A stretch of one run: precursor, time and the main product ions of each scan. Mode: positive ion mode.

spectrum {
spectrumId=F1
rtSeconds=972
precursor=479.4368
m/z (Th),intensity
112.9481,55
125.1129,76
169.1379,59
225.1402,102
226.9468,58
262.2696,60
273.0239,65
292.1215,60
301.7343,96
321.3304,54
333.0737,54
355.3368,56
373.3503,70
392.9052,58
413.5095,54
419.0397,62
421.3623,106
422.3614,93
423.3698,106
436.5012,76
443.9803,71
461.4305,324
462.4258,286
463.4289,114
474.3546,56
476.8025,63
477.2763,65
479.4408,999
}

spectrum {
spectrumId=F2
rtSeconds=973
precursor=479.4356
m/z (Th),intensity
119.8401,50
125.1038,65
167.1148,53
200.0486,52
208.9452,60
210.1206,55
225.1413,158
226.1471,62
226.9500,73
235.2032,49
249.2556,61
254.9628,60
311.1167,57
311.9915,53
371.1848,60
411.6987,49
421.8974,55
423.3779,54
424.3579,88
460.8799,66
461.3671,115
461.4295,523
462.4287,171
462.7318,54
463.4358,103
469.3098,49
476.7899,50
479.4363,999
}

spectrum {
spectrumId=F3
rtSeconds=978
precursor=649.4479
m/z (Th),intensity
173.0800,86
226.9444,69
243.0981,73
262.0511,78
263.8460,62
276.9256,67
288.8894,77
308.8885,71
313.2765,71
320.8676,75
362.9301,126
372.2407,75
405.1992,80
414.7419,73
480.1691,82
508.9762,66
516.9141,77
548.9863,73
603.4011,66
606.7841,67
609.4738,69
637.0790,73
646.5280,71
647.4420,69
649.4503,999
}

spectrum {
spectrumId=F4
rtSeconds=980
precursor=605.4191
m/z (Th),intensity
173.0809,79
227.9559,61
298.0883,57
330.9457,75
338.1170,77
433.3104,65
441.1468,58
466.8388,60
478.6525,74
484.8732,65
559.4205,69
567.3286,66
603.4052,77
605.4207,999
}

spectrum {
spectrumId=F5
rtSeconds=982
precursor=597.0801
m/z (Th),intensity
146.9290,77
179.1492,94
215.1386,74
226.9480,79
255.7358,74
257.9271,81
259.1752,70
269.0498,86
269.9712,90
281.0542,79
283.2574,75
308.8812,66
318.1138,74
362.9298,68
379.7311,68
389.8347,86
433.5090,72
462.7836,74
476.6860,81
479.7632,83
510.4181,83
522.2352,96
554.4039,86
559.2366,74
563.3625,103
583.7915,101
587.6111,96
597.0834,999
}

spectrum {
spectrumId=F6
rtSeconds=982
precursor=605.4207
m/z (Th),intensity
173.0813,99
174.0894,86
185.0714,99
226.9472,102
227.1781,91
233.1202,97
235.0172,93
278.9062,104
305.2437,82
309.1961,99
316.2387,97
333.9975,84
343.2082,97
346.9015,93
362.9260,84
367.6696,91
373.8126,91
377.2104,80
395.2488,110
445.3703,80
468.3922,82
472.9173,80
484.0230,104
505.2960,99
576.4857,86
597.6064,95
603.4206,82
605.4211,999
}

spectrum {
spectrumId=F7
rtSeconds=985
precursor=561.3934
m/z (Th),intensity
162.1859,41
174.0865,50
226.9469,37
251.1255,35
271.8906,40
283.1431,41
287.0548,35
324.8364,44
349.1549,38
349.2032,48
467.4143,53
471.3555,50
477.2026,39
484.3421,51
492.1349,37
492.1923,55
501.4863,37
502.8600,37
505.1969,39
509.3389,42
512.0375,41
526.8704,51
529.3174,43
534.1409,37
549.3162,48
559.3206,71
559.3973,61
561.3967,999
}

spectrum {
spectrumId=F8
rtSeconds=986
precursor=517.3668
m/z (Th),intensity
129.9814,44
180.9410,46
187.0802,44
200.9645,51
217.0988,58
217.9001,66
226.9519,111
235.0902,47
264.9292,51
272.2157,54
291.2346,52
302.8349,47
352.2075,46
356.3658,51
379.2732,47
390.9630,45
409.0095,56
413.3116,46
430.7036,54
474.2336,44
479.2528,46
481.8663,47
494.2611,50
497.7673,46
501.4107,54
515.3036,58
515.3521,49
517.3705,999
}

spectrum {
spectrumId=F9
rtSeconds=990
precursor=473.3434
m/z (Th),intensity
160.0587,76
174.0576,53
176.1408,49
180.9462,55
232.9557,46
270.9658,62
291.8835,54
309.1956,46
336.9205,46
337.1434,65
355.2505,58
359.2305,67
384.8165,44
408.0719,52
429.7249,47
455.3459,53
471.3748,42
471.5153,63
473.3420,999
}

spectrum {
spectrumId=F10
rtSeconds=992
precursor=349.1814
m/z (Th),intensity
120.9561,80
143.9144,74
178.9307,76
245.8861,80
249.0232,76
276.1606,62
281.0774,74
307.3788,74
309.1916,124
310.2055,66
330.3083,66
347.0496,78
347.2068,50
347.2424,83
349.1829,999
}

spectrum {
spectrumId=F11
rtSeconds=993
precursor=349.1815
m/z (Th),intensity
152.1323,65
188.0754,81
201.0776,71
228.1511,100
239.1636,57
256.9659,87
290.1388,71
305.0699,66
305.1151,66
309.1857,60
334.9258,51
349.1838,999
}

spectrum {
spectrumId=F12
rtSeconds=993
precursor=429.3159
m/z (Th),intensity
92.8977,53
202.8596,69
203.0892,70
226.9514,119
228.1331,64
252.8319,69
294.0506,58
294.9318,66
296.8970,81
311.2903,125
333.1906,78
339.3586,56
348.2040,102
362.9261,59
374.2707,63
374.3477,61
377.1950,55
377.2801,76
379.4209,67
397.2021,63
415.2727,53
426.1848,70
427.2373,61
427.2758,75
429.3178,999
}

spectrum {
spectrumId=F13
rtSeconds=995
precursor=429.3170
m/z (Th),intensity
137.0691,92
150.0066,75
158.9660,72
170.0378,57
223.0069,59
226.9509,134
313.9885,106
315.9100,62
324.3567,62
326.9750,65
328.7914,61
351.8721,70
371.2622,72
398.2940,67
426.3167,80
427.2230,52
429.3193,999
}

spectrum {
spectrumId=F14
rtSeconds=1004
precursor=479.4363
m/z (Th),intensity
125.1059,63
152.0710,64
153.1331,60
209.0778,55
225.1371,49
265.1726,49
322.3238,54
345.8942,56
373.3551,53
404.8106,58
409.3121,56
415.2932,53
421.3573,119
422.3601,53
423.3662,117
424.3764,69
432.8631,50
461.4259,287
462.4219,113
463.2978,60
463.4384,81
468.3495,63
475.8133,58
476.3170,70
477.3257,80
477.3791,96
477.4272,70
479.4406,999
}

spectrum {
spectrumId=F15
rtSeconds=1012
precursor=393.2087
m/z (Th),intensity
150.0869,72
198.9945,81
235.1728,81
238.2503,112
265.2211,93
306.8906,74
310.8748,85
319.2259,85
358.2057,72
369.2550,89
373.3586,72
383.1595,68
391.1956,77
393.2073,999
}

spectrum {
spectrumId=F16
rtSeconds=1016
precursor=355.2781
m/z (Th),intensity
109.1003,896
131.0503,776
141.1559,776
173.1192,637
200.0517,810
226.9514,999
250.1429,620
279.9844,776
307.1908,810
310.1561,654
324.7439,930
351.9766,930
353.3050,793
}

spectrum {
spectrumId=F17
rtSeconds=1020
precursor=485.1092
m/z (Th),intensity
159.0081,55
217.0725,67
218.0824,82
239.0927,56
273.1427,64
283.2774,56
303.2994,55
305.1810,52
311.2994,54
329.1592,52
357.3473,85
358.3631,39
386.0556,56
414.2997,62
415.1630,59
419.2527,65
437.8501,52
441.2091,55
442.3135,52
466.3569,55
469.2367,58
477.5379,82
482.3081,106
482.3843,48
482.7935,150
483.2582,56
483.3392,52
485.1139,999
}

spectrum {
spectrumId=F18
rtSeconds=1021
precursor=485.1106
m/z (Th),intensity
166.1260,52
216.9232,86
289.1466,56
298.0850,49
306.6922,66
349.7993,50
358.3794,59
368.3037,59
374.2209,71
380.1620,55
386.1578,56
407.3455,51
413.4216,56
414.4298,64
415.3582,61
416.2551,64
425.9468,55
443.1097,56
445.0096,60
481.7274,54
481.7885,62
482.2793,125
482.4440,102
482.8066,61
483.2739,50
483.3319,75
483.3858,50
485.1091,999
}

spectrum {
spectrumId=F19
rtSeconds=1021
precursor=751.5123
m/z (Th),intensity
69.8827,55
163.1077,59
213.9407,65
226.9472,40
304.9276,68
321.2314,56
356.1185,62
371.1625,52
380.1232,58
387.2145,71
414.9810,75
473.1429,59
479.9947,62
507.2221,55
543.9847,56
661.4255,64
670.2126,62
682.5161,59
687.6630,52
687.8092,61
749.4838,51
751.5152,999
}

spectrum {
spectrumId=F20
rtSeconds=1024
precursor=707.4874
m/z (Th),intensity
227.1269,93
284.2629,65
294.9281,74
294.9520,80
327.1472,87
339.8828,69
357.1515,65
374.8173,65
381.1088,73
382.1081,80
408.2652,102
430.9044,76
461.4269,76
461.7220,71
502.9539,71
531.7427,71
537.9196,69
579.5429,78
602.2078,69
603.8304,87
604.6034,73
643.1078,60
643.9031,65
672.4340,67
688.6642,78
703.8414,76
705.4420,82
707.4911,999
}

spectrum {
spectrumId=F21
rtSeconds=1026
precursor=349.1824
m/z (Th),intensity
161.9328,76
186.0420,89
230.8134,70
244.0080,80
253.1200,80
260.0925,63
265.8568,70
266.1685,83
297.0788,90
318.2062,76
333.1543,67
339.0690,72
344.7032,89
347.1585,69
347.2130,83
349.1835,999
}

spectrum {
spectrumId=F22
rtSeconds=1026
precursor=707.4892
m/z (Th),intensity
185.0876,35
259.1208,46
341.1686,41
408.7564,41
430.8983,35
438.3753,51
459.3093,39
488.9618,40
493.5451,39
537.9110,51
564.5065,46
624.4722,41
645.4097,40
665.9578,51
666.2403,39
669.0070,38
679.7471,48
684.3889,35
694.6531,46
705.4663,52
707.4909,999
}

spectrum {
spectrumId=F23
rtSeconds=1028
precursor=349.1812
m/z (Th),intensity
123.1174,50
157.0765,58
221.0374,55
221.1410,40
252.9837,47
280.2306,41
281.9076,76
335.3008,61
347.2462,44
349.1835,999
}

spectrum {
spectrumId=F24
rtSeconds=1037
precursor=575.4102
m/z (Th),intensity
131.0000,12
168.7914,13
170.1647,14
173.0823,13
184.0735,14
187.0912,12
271.1365,14
297.1437,14
332.0905,12
333.2448,13
347.8733,12
422.1346,15
434.4209,14
442.8630,13
487.5541,13
488.1212,13
496.2145,13
498.5005,13
509.5144,12
513.4169,12
519.0968,13
536.9509,18
555.0177,13
559.2551,16
562.7482,14
573.3463,13
573.4796,13
575.4117,999
}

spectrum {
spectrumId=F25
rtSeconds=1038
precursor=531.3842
m/z (Th),intensity
173.9082,30
199.1265,34
258.2757,30
347.9329,45
352.1519,48
359.2387,31
381.8517,38
384.2357,34
401.1786,45
414.2229,47
449.1967,32
481.2423,36
495.4133,30
497.3772,31
516.4885,40
525.5153,34
529.4003,59
531.3867,999
}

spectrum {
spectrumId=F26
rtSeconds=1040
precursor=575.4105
m/z (Th),intensity
87.9956,28
129.9837,25
135.0237,28
142.0866,35
187.0776,24
206.1039,23
241.0416,24
277.1306,26
306.9013,25
339.1641,29
347.1832,28
353.0561,24
377.3687,27
378.8433,23
411.1377,31
413.2753,30
436.9551,25
439.2630,24
439.4507,23
443.6748,28
455.9029,25
481.3860,25
502.7354,23
509.1057,25
523.4319,23
546.9449,32
573.4233,29
575.4129,999
}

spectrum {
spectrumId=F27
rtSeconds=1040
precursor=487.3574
m/z (Th),intensity
216.9194,71
222.0387,68
275.1132,61
344.9727,85
348.7908,86
437.1965,60
456.0049,68
458.4648,70
472.4973,83
484.3118,63
485.1049,128
485.2496,63
485.3419,41
485.3899,73
487.3605,999
}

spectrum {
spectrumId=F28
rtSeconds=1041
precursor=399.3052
m/z (Th),intensity
113.9722,55
139.1083,70
171.1006,55
235.2031,64
283.1633,62
288.2532,78
327.2263,55
338.1384,70
357.1326,74
358.1526,55
382.2986,64
389.0174,59
397.2805,55
397.3204,86
399.3089,999
}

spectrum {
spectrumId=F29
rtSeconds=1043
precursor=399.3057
m/z (Th),intensity
91.9846,73
129.9882,84
133.0327,78
232.9737,82
256.8504,65
265.9599,71
268.9120,100
295.3105,73
302.1456,76
307.1654,76
329.2436,69
345.1199,78
357.1547,71
382.2786,69
385.3082,87
397.3141,76
399.3065,999
}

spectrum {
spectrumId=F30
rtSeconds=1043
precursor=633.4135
m/z (Th),intensity
125.0949,93
158.9610,87
226.9495,85
271.9034,85
274.1891,79
311.2426,95
345.9375,87
362.9336,54
363.2020,83
382.2981,81
409.6571,93
428.2241,81
430.9112,113
448.0488,117
498.9040,101
551.7767,70
566.8907,75
572.4343,75
589.2560,83
597.8872,85
612.5466,70
622.8005,103
629.8985,89
630.3682,97
633.4175,999
}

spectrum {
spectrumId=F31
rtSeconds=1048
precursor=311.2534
m/z (Th),intensity
104.9615,51
195.8425,45
200.0765,45
218.8675,41
242.9205,44
283.1730,74
284.2928,43
309.1310,69
309.2034,116
309.3075,50
311.2538,999
}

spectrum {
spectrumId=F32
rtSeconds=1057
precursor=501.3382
m/z (Th),intensity
129.9837,84
133.0881,92
158.9648,148
159.1110,74
181.1179,82
184.8889,86
191.0815,96
199.0787,86
214.0889,72
226.2161,104
226.9495,349
230.9645,78
252.8856,78
253.1325,84
294.9282,74
295.9477,166
395.1498,78
455.3337,86
463.1731,78
467.7972,76
480.3299,72
498.3095,78
499.3179,104
499.3738,155
501.3402,999
}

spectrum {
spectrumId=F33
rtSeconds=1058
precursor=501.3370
m/z (Th),intensity
133.0881,59
136.1478,66
158.9555,71
190.1335,56
214.0948,59
226.9542,316
242.8466,64
277.1772,56
279.2021,74
303.9272,74
307.7141,64
320.8628,72
362.9208,59
368.1812,66
371.2810,63
388.8442,58
391.8336,58
395.2449,63
427.1797,74
437.2405,63
442.2927,59
455.3583,79
461.2777,79
463.7689,75
483.8654,104
498.5763,80
499.2850,66
501.3414,999
}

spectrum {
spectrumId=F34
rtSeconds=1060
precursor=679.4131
m/z (Th),intensity
206.1695,55
217.1075,56
228.9602,66
252.8822,63
261.1171,56
270.9791,53
300.9813,63
309.9732,52
325.3065,70
330.7822,50
353.3251,50
362.9332,52
379.2498,89
385.1993,56
429.2425,50
474.0384,57
489.8020,57
514.2377,59
547.7874,50
562.6534,50
572.9971,50
610.2000,75
643.9079,50
657.6265,70
676.6580,55
677.4249,109
677.4580,148
679.4146,999
}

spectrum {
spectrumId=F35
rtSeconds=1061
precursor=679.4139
m/z (Th),intensity
146.1158,29
219.1683,35
226.9411,26
295.0307,32
296.1497,28
323.0563,27
323.1958,54
379.2346,27
401.2341,40
448.8379,27
479.1920,29
581.0629,27
616.8507,32
655.1029,27
656.5504,25
658.6328,26
667.9310,29
677.0302,27
677.4321,101
677.7192,37
679.4160,999
}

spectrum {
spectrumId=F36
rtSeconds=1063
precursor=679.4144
m/z (Th),intensity
115.0671,89
130.9910,72
150.1381,87
173.1296,74
216.9231,91
217.0961,78
219.1802,85
337.1492,72
384.0055,80
401.2304,74
401.9244,74
430.9230,72
434.1226,72
461.3974,84
476.1952,104
547.3642,78
557.7880,84
581.6776,74
582.7677,78
599.4227,84
605.2550,85
632.2350,78
641.4163,76
657.6579,72
676.3472,74
676.6320,76
677.4506,156
679.4157,999
}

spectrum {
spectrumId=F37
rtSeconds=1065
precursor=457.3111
m/z (Th),intensity
122.0577,79
161.1336,85
166.0773,83
169.0349,95
170.0949,95
202.0979,91
232.2097,83
248.8321,101
255.9399,81
257.1960,101
277.1510,71
285.1467,75
292.2312,99
333.2491,113
351.2042,71
395.7679,71
414.2112,83
423.7727,93
427.7892,95
430.3204,75
454.1672,91
454.3302,93
454.7952,113
455.3127,480
455.4151,79
457.3159,999
}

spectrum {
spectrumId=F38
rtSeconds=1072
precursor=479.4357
m/z (Th),intensity
125.1108,70
189.0237,79
200.0825,69
205.8212,79
225.1368,86
243.9426,115
299.2817,70
302.9044,74
321.3298,187
329.8638,101
345.2206,91
345.9050,74
356.2684,81
380.3984,77
392.2907,72
405.3631,76
421.3557,98
422.3598,113
441.2989,76
445.2863,76
447.3929,86
460.4701,76
461.4229,271
462.8949,70
477.2111,70
477.3526,88
477.3969,76
479.4351,999
}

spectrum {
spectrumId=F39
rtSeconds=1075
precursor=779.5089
m/z (Th),intensity
158.9610,133
173.0746,106
217.1019,99
226.9516,161
232.8954,116
300.9713,78
337.1001,99
342.9280,108
362.9142,80
368.9721,83
369.1557,119
379.1651,85
438.2002,83
457.3194,89
472.9001,102
557.5106,87
576.0463,80
596.0992,104
680.9981,85
687.9913,91
711.0893,93
743.0240,83
745.4838,80
750.9169,80
776.6972,108
777.5967,85
777.6489,80
779.5091,999
}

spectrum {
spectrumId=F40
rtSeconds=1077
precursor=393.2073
m/z (Th),intensity
158.9654,57
211.1316,56
300.0084,62
303.2750,73
309.1329,56
317.2799,68
325.2097,131
350.9126,56
356.8055,53
391.2938,62
393.2089,999
}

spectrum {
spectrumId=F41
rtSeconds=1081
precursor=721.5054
m/z (Th),intensity
173.0798,92
198.9580,86
216.9256,84
226.8543,101
226.9469,142
226.9922,97
236.9801,92
245.0661,88
315.1863,101
334.9439,112
337.1549,125
351.1367,84
383.8806,120
402.9305,84
410.8353,84
430.8962,84
447.9018,112
504.9784,90
515.9064,110
586.9842,88
599.8419,99
607.5487,90
609.5028,88
637.8474,99
685.4825,92
697.7724,114
707.8079,97
721.5100,999
}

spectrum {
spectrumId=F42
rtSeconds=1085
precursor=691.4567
m/z (Th),intensity
123.1019,58
158.9668,55
166.0767,52
209.1120,70
226.9516,56
229.1410,60
238.9449,56
289.3356,52
306.8834,51
320.2220,76
330.2395,58
362.9105,82
379.9130,56
418.9529,64
430.9308,65
437.1671,52
472.1208,65
473.2762,59
508.8810,50
534.3389,56
557.3644,59
604.3342,52
644.9286,52
648.0510,55
650.0995,55
650.3787,61
689.3852,49
691.4573,999
}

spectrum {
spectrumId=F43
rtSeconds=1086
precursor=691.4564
m/z (Th),intensity
161.1336,62
175.1284,66
201.9480,85
226.9544,80
255.9621,59
265.2732,72
265.9641,75
294.9320,59
297.2368,62
309.1230,61
332.9039,74
337.1295,59
349.8477,80
362.9242,64
371.3811,62
376.2489,77
399.8605,61
420.8882,80
478.8639,67
494.1603,72
498.9102,69
524.1387,74
529.0668,83
533.3007,66
630.4403,69
671.4859,64
682.0587,70
691.4635,999
}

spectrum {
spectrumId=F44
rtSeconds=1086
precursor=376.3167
m/z (Th),intensity
120.0802,100
309.2000,115
310.0965,105
330.2474,88
335.2722,75
337.1370,94
339.0730,75
342.0149,115
374.2402,94
376.3180,999
}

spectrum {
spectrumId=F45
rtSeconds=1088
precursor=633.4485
m/z (Th),intensity
114.8536,59
158.9636,183
173.0850,59
226.9506,211
260.1598,61
294.9385,55
349.2073,54
362.9236,91
377.8987,65
379.2774,73
409.7910,56
430.9133,77
431.9192,61
452.3488,58
456.8215,65
472.3807,52
498.8935,101
514.3962,51
565.1826,54
570.3471,63
595.9387,67
598.4073,56
598.9014,59
629.3506,55
629.4605,54
630.5745,80
631.4052,123
633.4548,999
}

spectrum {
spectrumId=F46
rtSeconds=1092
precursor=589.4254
m/z (Th),intensity
166.0901,94
181.9574,83
191.0845,59
205.1111,83
221.1206,75
226.9504,123
232.1368,67
252.8606,59
310.3033,64
320.8600,61
325.2929,86
337.9305,80
348.8916,61
395.0158,81
407.9925,89
438.7507,62
438.8091,62
472.8961,69
474.7981,64
547.3507,65
565.4814,72
569.4697,62
573.5320,94
574.4094,72
585.8617,65
587.3810,77
587.4609,72
589.4265,999
}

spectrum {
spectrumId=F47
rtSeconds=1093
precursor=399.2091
m/z (Th),intensity
105.0657,35
129.9815,51
169.0166,59
188.9333,48
197.9878,44
210.0890,40
221.9646,38
226.9553,45
243.0730,35
265.9554,32
299.1577,55
302.9252,41
322.8132,41
351.2037,40
381.3018,31
390.7154,37
396.0445,43
396.2148,39
397.2308,45
397.2909,34
397.3324,45
399.2096,999
}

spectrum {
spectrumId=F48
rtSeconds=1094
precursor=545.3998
m/z (Th),intensity
156.0853,58
159.9658,60
171.1502,50
173.0719,56
193.1588,68
230.2029,66
291.1906,54
293.0275,94
295.1402,58
302.9224,47
336.3076,76
337.1768,57
343.2308,61
443.9517,60
444.1656,80
499.3809,53
503.5213,53
543.0978,51
543.3924,43
543.4764,48
545.3998,999
}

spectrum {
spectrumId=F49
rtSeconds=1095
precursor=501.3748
m/z (Th),intensity
156.0504,77
158.9635,102
158.9829,61
164.9324,58
226.9531,163
227.9495,79
258.1251,63
320.8726,60
334.9983,66
362.9290,137
379.1802,58
391.1992,63
399.2100,39
417.3352,82
423.1329,66
430.2741,79
430.9232,71
443.2974,66
453.9585,81
474.3289,60
482.9635,82
499.3680,100
501.3728,999
}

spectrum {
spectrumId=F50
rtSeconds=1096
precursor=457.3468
m/z (Th),intensity
195.0749,66
213.0418,64
222.1277,53
226.9531,105
252.8888,55
275.0939,58
275.8797,58
282.8990,54
284.9212,61
387.1631,130
393.2021,66
401.3778,54
423.2519,91
435.3799,66
453.0786,37
455.1554,69
455.2570,142
455.3099,387
457.3497,999
}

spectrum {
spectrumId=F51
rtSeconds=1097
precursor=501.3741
m/z (Th),intensity
99.9877,22
118.8640,22
191.0733,31
198.9693,24
200.1868,23
223.7474,29
226.9503,187
227.9522,28
273.1889,23
298.9720,27
300.9662,28
333.9467,27
347.9812,27
388.8466,26
399.2078,24
402.1041,23
409.7228,25
417.8685,22
430.9189,23
437.7755,29
467.3033,27
467.8025,25
468.9051,28
474.9669,27
498.9232,27
499.3809,29
499.4268,25
501.3759,999
}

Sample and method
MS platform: maXis
Preparation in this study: Agar plugs extracted with 4:1 ethyl acetate-methanol plus 0.1% TFA, sonicated, dried, resuspended in acetonitrile; UHPLC Kinetex C18 with water/acetonitrile formic acid gradient, maXis Q-TOF, ESI positive, data-dependent MS/MS.
This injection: run type: medium control
Title: Lichen isolates
Accession: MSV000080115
